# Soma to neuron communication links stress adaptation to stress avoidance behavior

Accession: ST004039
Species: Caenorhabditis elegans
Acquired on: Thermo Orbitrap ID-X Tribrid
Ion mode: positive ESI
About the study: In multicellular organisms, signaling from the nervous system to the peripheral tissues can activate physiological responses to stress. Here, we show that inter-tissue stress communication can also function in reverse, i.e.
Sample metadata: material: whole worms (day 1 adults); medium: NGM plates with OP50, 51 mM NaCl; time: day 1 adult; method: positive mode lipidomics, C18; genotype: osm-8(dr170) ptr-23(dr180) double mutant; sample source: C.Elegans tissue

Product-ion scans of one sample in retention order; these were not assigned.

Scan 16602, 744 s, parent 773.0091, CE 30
strong (>30%): 184.073

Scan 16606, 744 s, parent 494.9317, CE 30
strong (>30%): 59.370 60.134 62.374 71.295 88.303 97.614 98.625 146.032 316.366

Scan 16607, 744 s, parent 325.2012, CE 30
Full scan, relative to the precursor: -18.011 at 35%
strong (>30%): 51.842 55.172 131.336 135.331 316.547

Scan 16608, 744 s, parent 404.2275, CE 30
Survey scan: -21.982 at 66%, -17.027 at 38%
strong (>30%): 65.907 88.112 144.870 192.944 368.876

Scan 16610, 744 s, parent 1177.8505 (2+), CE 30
strong (>30%): 490.331 504.345 791.556 792.054 1177.845
medium (5-30%): 175.814

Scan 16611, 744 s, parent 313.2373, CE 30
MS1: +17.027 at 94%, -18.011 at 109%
strong (>30%): 77.129 83.768

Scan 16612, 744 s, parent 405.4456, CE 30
strong (>30%): 68.909 70.087 83.085 97.101 107.925 109.895 119.105 185.036 321.207 356.161

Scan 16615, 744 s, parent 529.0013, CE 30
strong (>30%): 114.662 234.019 268.898 275.236

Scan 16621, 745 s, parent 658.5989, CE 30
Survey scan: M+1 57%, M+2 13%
strong (>30%): 89.060 122.466 133.085
medium (5-30%): 204.937 380.648

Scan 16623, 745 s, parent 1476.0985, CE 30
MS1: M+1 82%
strong (>30%): 184.073
medium (5-30%): 270.146 432.789 1002.689

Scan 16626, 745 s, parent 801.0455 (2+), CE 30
strong (>30%): 184.073
medium (5-30%): 185.077 186.078 490.331 504.344

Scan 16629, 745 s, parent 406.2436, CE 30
strong (>30%): 72.329 77.810 97.101 117.741 321.211

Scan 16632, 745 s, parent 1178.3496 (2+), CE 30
strong (>30%): 184.072 366.322 490.331 504.347 589.512 792.051 1178.360 1474.170 1890.533

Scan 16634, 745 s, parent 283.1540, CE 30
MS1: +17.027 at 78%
strong (>30%): 74.733 172.097 177.129 195.317

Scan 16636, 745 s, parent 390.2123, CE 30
strong (>30%): 149.023
medium (5-30%): 93.730 112.445 120.511 138.367 163.275 167.930 341.173

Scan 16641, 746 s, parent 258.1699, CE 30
strong (>30%): 51.060 52.079 70.862 120.299 128.332 139.696

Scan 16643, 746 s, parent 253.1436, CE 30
strong (>30%): 59.482 79.311 83.979 131.578

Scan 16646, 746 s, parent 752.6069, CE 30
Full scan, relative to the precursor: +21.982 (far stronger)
strong (>30%): 184.073
weak (<5%): 184.052

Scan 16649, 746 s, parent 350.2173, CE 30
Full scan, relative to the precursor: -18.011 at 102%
strong (>30%): 51.691 58.080 61.298 66.288 90.759 99.683 120.675 136.991 171.744

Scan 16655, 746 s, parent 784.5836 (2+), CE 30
strong (>30%): 184.073

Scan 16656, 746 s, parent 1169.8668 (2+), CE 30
strong (>30%): 184.073 794.568
medium (5-30%): 504.345 589.523 611.502 735.492 736.499 772.586 773.586 795.575
weak (<5%): 612.503 1169.877

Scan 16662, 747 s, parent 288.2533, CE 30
strong (>30%): 106.086 227.202
medium (5-30%): 88.076 111.044 173.922

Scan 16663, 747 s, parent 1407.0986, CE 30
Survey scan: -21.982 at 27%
strong (>30%): 308.146 342.251 403.469 528.172 736.513 963.728

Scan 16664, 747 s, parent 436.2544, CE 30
strong (>30%): 107.884 149.024 245.956 385.181

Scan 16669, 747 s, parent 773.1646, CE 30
strong (>30%): 184.073
weak (<5%): 185.076

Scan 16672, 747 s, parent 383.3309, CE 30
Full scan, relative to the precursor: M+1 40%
strong (>30%): 383.330
medium (5-30%): 60.853 61.492 62.429 64.290 85.735 346.995 350.327

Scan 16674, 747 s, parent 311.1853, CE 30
strong (>30%): 60.902 87.085 94.973 135.945

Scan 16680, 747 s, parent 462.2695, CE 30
strong (>30%): 66.698 81.180 319.465

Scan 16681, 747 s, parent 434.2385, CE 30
strong (>30%): 111.097 194.292 218.295

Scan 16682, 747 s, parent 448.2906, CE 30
strong (>30%): 65.193 79.865 88.112 97.064 153.314 355.099

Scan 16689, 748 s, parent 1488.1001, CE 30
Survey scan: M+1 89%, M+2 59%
strong (>30%): 184.073
medium (5-30%): 772.585
weak (<5%): 340.206

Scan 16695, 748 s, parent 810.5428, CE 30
strong (>30%): 184.073

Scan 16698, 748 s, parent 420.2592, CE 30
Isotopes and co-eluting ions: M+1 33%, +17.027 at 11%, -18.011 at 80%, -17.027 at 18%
strong (>30%): 57.052 84.764 297.935

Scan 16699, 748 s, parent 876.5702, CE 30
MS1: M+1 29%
strong (>30%): 146.982 611.503 735.498 794.566
medium (5-30%): 184.074 221.746 240.192 589.520 825.091

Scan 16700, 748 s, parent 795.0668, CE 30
strong (>30%): 146.982 611.501
medium (5-30%): 86.096 184.073 589.518 590.522 612.504 735.492 736.496

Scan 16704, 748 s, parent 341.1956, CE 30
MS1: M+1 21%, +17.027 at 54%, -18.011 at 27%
strong (>30%): 77.657 85.352 93.500 97.064 118.231

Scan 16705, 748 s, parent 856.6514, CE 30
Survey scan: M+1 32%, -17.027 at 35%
strong (>30%): 184.073
medium (5-30%): 159.108 189.052 352.723 509.788 798.617

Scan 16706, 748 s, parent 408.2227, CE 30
strong (>30%): 89.149 102.820 104.807 134.503 155.225 170.498 378.248 388.456

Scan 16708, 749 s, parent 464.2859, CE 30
strong (>30%): 51.460 164.993 225.446

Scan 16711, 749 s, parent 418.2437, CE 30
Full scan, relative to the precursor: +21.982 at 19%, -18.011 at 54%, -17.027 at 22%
strong (>30%): 58.721 59.700 61.274 88.112 88.773 110.774 182.709

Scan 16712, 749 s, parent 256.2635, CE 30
strong (>30%): 256.263
medium (5-30%): 113.850 133.934 147.189

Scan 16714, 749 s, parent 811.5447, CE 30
strong (>30%): 184.073
medium (5-30%): 185.076
weak (<5%): 86.096

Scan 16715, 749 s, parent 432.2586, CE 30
strong (>30%): 76.435 88.112 91.595 117.708 176.291 289.362 374.060

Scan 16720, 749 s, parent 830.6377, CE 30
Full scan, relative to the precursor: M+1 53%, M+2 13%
strong (>30%): 184.073
medium (5-30%): 772.584

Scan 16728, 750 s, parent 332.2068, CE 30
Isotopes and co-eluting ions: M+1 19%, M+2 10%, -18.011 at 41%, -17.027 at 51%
strong (>30%): 56.028 75.973 125.842 295.479

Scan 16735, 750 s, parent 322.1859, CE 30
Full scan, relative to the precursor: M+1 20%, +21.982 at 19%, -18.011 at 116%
strong (>30%): 89.084 149.089 150.849 275.994 295.262

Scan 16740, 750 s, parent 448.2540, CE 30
strong (>30%): 83.884 88.112 97.065 236.937 312.227

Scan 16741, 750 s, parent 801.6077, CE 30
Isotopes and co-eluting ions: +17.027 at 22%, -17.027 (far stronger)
strong (>30%): 184.073 185.077
medium (5-30%): 86.096 186.078
weak (<5%): 558.683 778.680

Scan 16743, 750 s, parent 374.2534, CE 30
strong (>30%): 88.112 99.043 106.663 192.004 292.502

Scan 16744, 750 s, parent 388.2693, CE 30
strong (>30%): 88.112 277.816 380.303
medium (5-30%): 85.944

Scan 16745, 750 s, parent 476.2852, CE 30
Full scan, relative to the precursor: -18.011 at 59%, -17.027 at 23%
strong (>30%): 60.377 69.490 69.687 72.547 88.764

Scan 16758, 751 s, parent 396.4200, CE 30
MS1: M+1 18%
strong (>30%): 396.420
medium (5-30%): 143.371
weak (<5%): 175.944

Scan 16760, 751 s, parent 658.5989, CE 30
strong (>30%): 89.059 116.961 133.086 433.207 534.769
medium (5-30%): 170.165

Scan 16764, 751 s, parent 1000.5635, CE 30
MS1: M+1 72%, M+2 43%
strong (>30%): 119.085
medium (5-30%): 133.065 173.860 285.008 331.686 389.149 427.251 731.491 925.534

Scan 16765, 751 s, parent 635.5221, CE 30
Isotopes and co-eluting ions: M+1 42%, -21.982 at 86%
strong (>30%): 91.695 92.135 98.415 101.109 159.705 318.532 512.073 635.525

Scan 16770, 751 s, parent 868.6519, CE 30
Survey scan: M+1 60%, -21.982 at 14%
strong (>30%): 184.073
medium (5-30%): 161.952 180.977 216.212

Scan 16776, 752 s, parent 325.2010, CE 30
strong (>30%): 55.134 78.387 100.871 101.515 119.329 123.081 188.592

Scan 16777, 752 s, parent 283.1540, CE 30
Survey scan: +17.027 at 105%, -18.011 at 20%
strong (>30%): 97.712 124.817

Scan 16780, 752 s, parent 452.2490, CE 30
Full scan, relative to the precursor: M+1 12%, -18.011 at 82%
strong (>30%): 50.098 74.753 115.578

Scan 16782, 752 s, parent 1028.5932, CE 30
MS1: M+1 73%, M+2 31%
strong (>30%): 119.085
medium (5-30%): 115.909 427.254 471.228 487.220 569.336
